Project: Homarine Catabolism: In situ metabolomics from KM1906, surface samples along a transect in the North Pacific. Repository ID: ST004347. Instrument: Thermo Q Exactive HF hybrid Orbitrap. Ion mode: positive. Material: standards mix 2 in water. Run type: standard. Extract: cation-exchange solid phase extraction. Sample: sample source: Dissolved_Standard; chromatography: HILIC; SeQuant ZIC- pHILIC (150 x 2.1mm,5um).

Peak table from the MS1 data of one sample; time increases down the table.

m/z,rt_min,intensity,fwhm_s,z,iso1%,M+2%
60.058,19.34,8.4e4,24,-,-,-
223.977,19.34,2.7e4,86,-,-,-
163.148,19.36,2.5e4,28,-,-,-
83.086,19.38,3.4e4,121,-,-,-
269.108,19.38,2.6e4,46,-,-,-
149.117,19.38,2.6e4,73,-,-,-
154.086,19.39,3.4e4,164,-,-,-
367.869,19.39,2.7e4,59,-,-,-
398.914,19.41,2.6e4,29,-,-,-
72.045,19.42,2.8e4,61,-,-,-
111.067,19.42,2.7e4,37,-,-,-
186.185,19.42,2.7e4,57,-,-,-
119.069,19.44,1.7e5,29,-,-,-
112.076,19.45,2.7e4,60,-,-,-
142.061,19.45,2.6e4,63,-,-,-
98.097,19.45,2.5e4,18,-,-,-
60.058,19.48,6.9e4,8,-,-,-
148.097,19.48,2.5e4,9,-,-,-
311.295,19.50,3.9e4,138,-,-,-
156.077,19.54,3.1e4,300,-,-,-
119.086,19.57,2.5e4,54,-,-,-
165.091,19.59,2.9e4,101,-,-,-
156.949,19.59,2.4e4,33,-,-,-
60.058,19.62,6.5e4,4,-,-,-
384.914,19.64,2.4e4,21,-,-,-
172.097,19.65,2.6e4,27,-,-,-
274.994,19.65,2.5e4,22,-,-,-
89.060,19.68,3.1e4,230,-,-,-
110.060,19.70,2.5e4,4,-,-,-
195.122,19.70,2.4e4,13,-,-,-
156.949,19.73,2.6e4,13,-,-,-
284.197,19.74,3.2e4,125,-,-,-
277.128,19.74,2.8e4,31,-,-,-
180.102,19.74,2.6e4,14,-,-,-
288.253,19.74,2.6e4,16,-,-,-
159.102,19.74,2.5e4,6,-,-,-
134.967,19.81,2.5e4,6,-,-,-
60.058,19.82,5.8e4,6,-,-,-
225.110,19.85,2.7e4,38,-,-,-
496.871,19.85,2.5e4,12,-,-,-
438.843,19.87,2.5e4,49,-,-,-
119.069,19.88,1.7e5,22,-,-,-
199.054,19.90,2.6e4,15,-,-,-
114.067,19.90,2.5e4,24,-,-,-
111.117,19.93,2.9e4,146,-,-,-
60.058,19.94,6.3e4,7,-,-,-
93.070,19.96,3.9e4,53,-,-,-
195.122,19.96,2.8e4,28,-,-,-
144.066,19.99,2.6e4,66,-,-,-
227.184,20.00,2.6e4,90,-,-,-
85.077,20.02,2.9e4,24,-,-,-
253.253,20.04,3.2e4,342,-,-,-
148.039,20.04,2.8e4,25,-,-,-
186.185,20.04,2.7e4,30,-,-,-
134.967,20.04,2.7e4,34,-,-,-
398.913,20.04,2.6e4,23,-,-,-
536.166,20.04,2.5e4,12,-,-,-
422.869,20.05,4.5e4,126,-,-,-
199.133,20.05,4.1e4,122,-,-,-
193.159,20.05,2.7e4,21,-,-,-
112.076,20.05,2.5e4,15,-,-,-
154.061,20.07,2.4e4,9,-,-,-
283.263,20.08,4.7e4,65,-,-,-
236.917,20.10,2.4e4,14,-,-,-
60.058,20.11,6.3e4,4,-,-,-
137.133,20.19,2.8e4,61,-,-,-
504.885,20.19,2.8e4,20,-,-,-
347.883,20.19,2.6e4,8,-,-,-
227.089,20.20,2.5e4,5,-,-,-
453.881,20.24,2.6e4,19,-,-,-
462.147,20.24,2.6e4,7,-,-,-
77.039,20.28,5.0e4,29,-,-,-
180.102,20.37,2.6e4,29,-,-,-
241.180,20.37,2.5e4,37,-,-,-
343.154,20.39,3.1e4,37,-,-,-
198.149,20.39,2.8e4,97,-,-,-
142.939,20.39,2.7e4,13,-,-,-
149.117,20.39,2.5e4,34,-,-,-
108.045,20.40,2.6e4,48,-,-,-
402.885,20.40,2.6e4,9,-,-,-
137.096,20.42,3.2e4,106,-,-,-
108.081,20.42,2.6e4,63,-,-,-
436.908,20.42,2.5e4,16,-,-,-
297.243,20.44,3.0e4,93,-,-,-
300.928,20.44,2.7e4,18,-,-,-
244.093,20.48,3.6e4,173,-,-,-
187.133,20.48,3.0e4,48,-,-,-
181.159,20.50,3.5e4,292,-,-,-
335.945,20.51,3.9e4,53,-,-,-
213.149,20.53,3.7e4,126,-,-,-
360.181,20.53,2.7e4,109,-,-,-
288.254,20.53,2.4e4,28,-,-,-
172.097,20.54,2.7e4,49,-,-,-
322.186,20.54,2.4e4,9,-,-,-
60.058,20.56,7.5e4,11,-,-,-
89.108,20.56,4.5e4,112,-,-,-
249.185,20.57,2.5e4,5,-,-,-
144.066,20.59,2.5e4,13,-,-,-
92.037,20.62,1.8e5,8,-,-,-
145.979,20.62,4.4e4,381,-,-,-
130.159,20.64,1.5e5,320,-,-,-
234.186,20.64,2.4e4,25,-,-,-
402.885,20.71,2.6e4,14,-,-,-
438.843,20.71,2.6e4,45,-,-,-
398.913,20.73,2.7e4,25,-,-,-
86.097,20.74,2.7e4,12,-,-,-
274.994,20.74,2.6e4,31,-,-,-
142.098,20.81,5.0e4,230,-,-,-
241.180,20.82,2.5e4,15,-,-,-
343.154,20.85,2.5e4,30,-,-,-
149.014,20.88,2.8e4,101,-,-,-
362.929,20.88,2.7e4,63,-,-,-
127.076,20.90,4.3e4,144,-,-,-
195.122,20.91,2.7e4,68,-,-,-
138.092,20.91,2.4e4,20,-,-,-
244.933,20.93,2.5e4,9,-,-,-
128.071,20.94,2.9e4,172,-,-,-
284.197,20.97,2.9e4,110,-,-,-
175.054,20.97,2.7e4,78,-,-,-
108.905,20.97,2.4e4,26,-,-,-
241.155,20.99,2.6e4,86,-,-,-
130.159,21.01,1.7e5,43,-,-,-
227.164,21.04,3.1e4,219,-,-,-
120.066,21.04,2.6e4,68,-,-,-
181.939,21.08,2.8e4,26,-,-,-
284.099,21.11,3.5e4,166,-,-,-
202.144,21.11,3.1e4,31,-,-,-
142.939,21.11,2.4e4,60,-,-,-
60.058,21.14,5.7e4,12,-,-,-
281.248,21.16,2.7e4,74,-,-,-
401.888,21.19,4.2e4,100,-,-,-
193.159,21.21,2.5e4,61,-,-,-
122.072,21.21,2.4e4,18,-,-,-
165.091,21.22,2.6e4,71,-,-,-
139.050,21.24,4.2e4,7,-,-,-
204.123,21.24,3.8e4,26,-,-,-
137.046,21.24,2.8e4,12,-,-,-
208.118,21.24,2.7e4,6,-,-,-
269.035,21.28,2.5e4,47,-,-,-
281.248,21.33,3.3e4,12,-,-,-
398.914,21.33,2.7e4,37,-,-,-
223.977,21.33,2.7e4,26,-,-,-
402.885,21.33,2.5e4,21,-,-,-
60.058,21.34,5.7e4,17,-,-,-
86.097,21.39,2.8e4,17,-,-,-
140.082,21.39,2.8e4,32,-,-,-
136.112,21.39,2.4e4,20,-,-,-
85.052,21.41,4.6e4,18,-,-,-
197.154,21.41,4.3e4,173,-,-,-
159.022,21.41,3.9e4,7,-,-,-
274.994,21.41,3.2e4,45,-,-,-
280.984,21.41,2.9e4,84,-,-,-
73.040,21.41,2.8e4,26,-,-,-
122.060,21.42,3.1e4,46,-,-,-
191.164,21.42,3.1e4,60,-,-,-
536.166,21.42,2.7e4,29,-,-,-
202.144,21.42,2.5e4,8,-,-,-
89.035,21.44,3.4e4,519,-,-,-
280.163,21.44,2.7e4,57,-,-,-
113.097,21.44,2.6e4,23,-,-,-
124.087,21.47,1.9e5,29,-,-,-
256.984,21.47,4.0e4,38,-,-,-
197.079,21.47,3.4e4,154,-,-,-
141.051,21.47,3.3e4,125,-,-,-
253.216,21.47,2.8e4,114,-,-,-
234.186,21.47,2.5e4,29,-,-,-
209.190,21.47,2.4e4,54,-,-,-
89.060,21.48,3.1e4,74,-,-,-
227.236,21.48,2.7e4,15,-,-,-
210.097,21.50,3.3e4,157,-,-,-
144.066,21.50,2.4e4,57,-,-,-
130.050,21.51,2.7e4,41,-,-,-
225.110,21.53,2.7e4,41,-,-,-
108.905,21.53,2.5e4,13,-,-,-
277.129,21.54,3.2e4,122,-,-,-
83.086,21.56,2.8e4,72,-,-,-
227.089,21.56,2.6e4,25,-,-,-
228.105,21.56,2.4e4,11,-,-,-
227.184,21.56,2.4e4,18,-,-,-
174.001,21.57,4.4e4,87,-,-,-
164.930,21.57,3.2e4,183,-,-,-
260.151,21.57,2.8e4,93,-,-,-
170.118,21.57,2.7e4,184,-,-,-
149.133,21.57,2.7e4,25,-,-,-
123.965,21.62,1.5e5,234,-,-,-
167.143,21.62,3.9e4,83,-,-,-
453.881,21.62,3.6e4,31,-,-,-
261.121,21.62,3.2e4,249,-,-,-
380.192,21.62,3.2e4,23,-,-,-
230.175,21.62,3.0e4,126,-,-,-
239.201,21.62,2.7e4,82,-,-,-
213.073,21.64,8.0e4,163,-,-,-
168.946,21.64,4.8e4,137,-,-,-
438.843,21.64,3.6e4,30,-,-,-
155.070,21.64,3.2e4,243,-,-,-
496.872,21.64,2.8e4,108,-,-,-
214.180,21.64,2.8e4,6,-,-,-
229.144,21.64,2.4e4,4,-,-,-
277.098,21.65,3.0e4,40,-,-,-
178.058,21.65,2.5e4,72,-,-,-
